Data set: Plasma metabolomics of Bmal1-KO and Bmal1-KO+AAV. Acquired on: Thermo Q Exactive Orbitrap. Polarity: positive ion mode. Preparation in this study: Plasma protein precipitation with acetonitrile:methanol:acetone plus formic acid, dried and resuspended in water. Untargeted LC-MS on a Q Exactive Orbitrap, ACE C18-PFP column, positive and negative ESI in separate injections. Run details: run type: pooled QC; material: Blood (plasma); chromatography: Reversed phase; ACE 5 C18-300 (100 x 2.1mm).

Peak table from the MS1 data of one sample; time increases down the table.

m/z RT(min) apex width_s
113.000 0.67 7.6e4 3
500.025 0.67 7.3e4 1
173.079 0.67 5.7e4 7
152.120 0.67 4.7e4 1
207.071 0.67 4.5e4 2
175.124 0.68 3.1e5 2
155.079 0.68 2.5e5 2
191.097 0.68 2.2e5 2
169.094 0.68 1.7e5 2
197.127 0.68 1.2e5 2
122.079 0.68 1.1e5 2
227.137 0.68 1.1e5 2
204.959 0.68 1.0e5 3
243.110 0.68 8.4e4 2
295.124 0.68 7.5e4 1
281.087 0.68 7.0e4 2
177.061 0.68 6.9e4 2
158.128 0.68 6.5e4 2
144.111 0.68 5.9e4 3
168.115 0.68 4.9e4 1
174.123 0.68 4.9e4 1
138.104 0.68 4.7e4 1
159.129 0.68 3.5e5 2
175.102 0.68 3.1e5 2
265.114 0.68 1.5e5 2
249.140 0.68 1.2e5 2
272.946 0.68 8.2e4 3
213.100 0.68 6.1e4 1
308.986 0.68 5.8e4 3
279.150 0.68 5.6e4 1
207.099 0.68 4.7e4 2
317.127 0.68 4.4e4 1
220.933 0.68 4.2e4 2
193.009 0.68 3.5e4 1
196.961 0.68 1.4e5 3
279.129 0.68 1.3e5 2
263.155 0.68 1.2e5 2
123.099 0.68 8.8e4 3
221.171 0.68 7.5e4 5
486.017 0.68 6.7e4 1
295.104 0.68 6.5e4 2
381.990 0.68 6.3e4 2
450.978 0.68 6.0e4 1
157.046 0.68 5.8e4 5
607.019 0.68 5.7e4 1
193.084 0.68 5.4e4 4
262.154 0.68 5.3e4 1
191.076 0.68 5.3e4 2
82.027 0.68 4.9e4 5
177.089 0.68 4.6e4 4
361.000 0.68 4.6e4 2
224.955 0.68 4.5e4 2
209.115 0.68 3.4e4 2
471.045 0.69 3.3e5 2
209.976 0.69 3.1e5 2
246.016 0.69 3.1e5 2
180.987 0.69 2.9e5 3
177.028 0.69 2.8e5 2
382.991 0.69 2.8e5 2
370.109 0.69 2.7e5 2
126.016 0.69 2.5e5 2
523.059 0.69 2.3e5 2
575.072 0.69 2.3e5 2
152.992 0.69 2.2e5 3
366.017 0.69 2.2e5 2
330.978 0.69 2.1e5 2
141.989 0.69 2.0e5 2
435.005 0.69 1.9e5 2
490.110 0.69 1.9e5 2
591.046 0.69 1.5e5 2
487.018 0.69 1.5e5 2
731.113 0.69 1.4e5 2
643.059 0.69 1.4e5 2
121.083 0.69 1.4e5 4
139.094 0.69 1.4e5 4
522.058 0.69 1.3e5 2
137.078 0.69 1.2e5 4
83.068 0.69 1.2e5 3
539.032 0.69 1.2e5 2
695.073 0.69 1.1e5 2
714.138 0.69 9.9e4 2
590.044 0.69 9.6e4 1
109.047 0.69 9.2e4 3
349.042 0.69 8.8e4 2
261.990 0.69 8.7e4 2
694.072 0.69 8.6e4 2
711.047 0.69 8.0e4 1
453.069 0.69 7.2e4 2
137.115 0.69 7.1e4 3
746.086 0.69 7.1e4 2
799.098 0.69 7.0e4 1
177.145 0.69 7.0e4 4
782.125 0.69 6.8e4 2
434.004 0.69 6.4e4 1
659.033 0.69 6.4e4 1
398.964 0.69 6.3e4 1
177.110 0.69 6.2e4 4
237.936 0.69 6.1e4 5
193.120 0.69 6.0e4 6
557.095 0.69 5.9e4 1
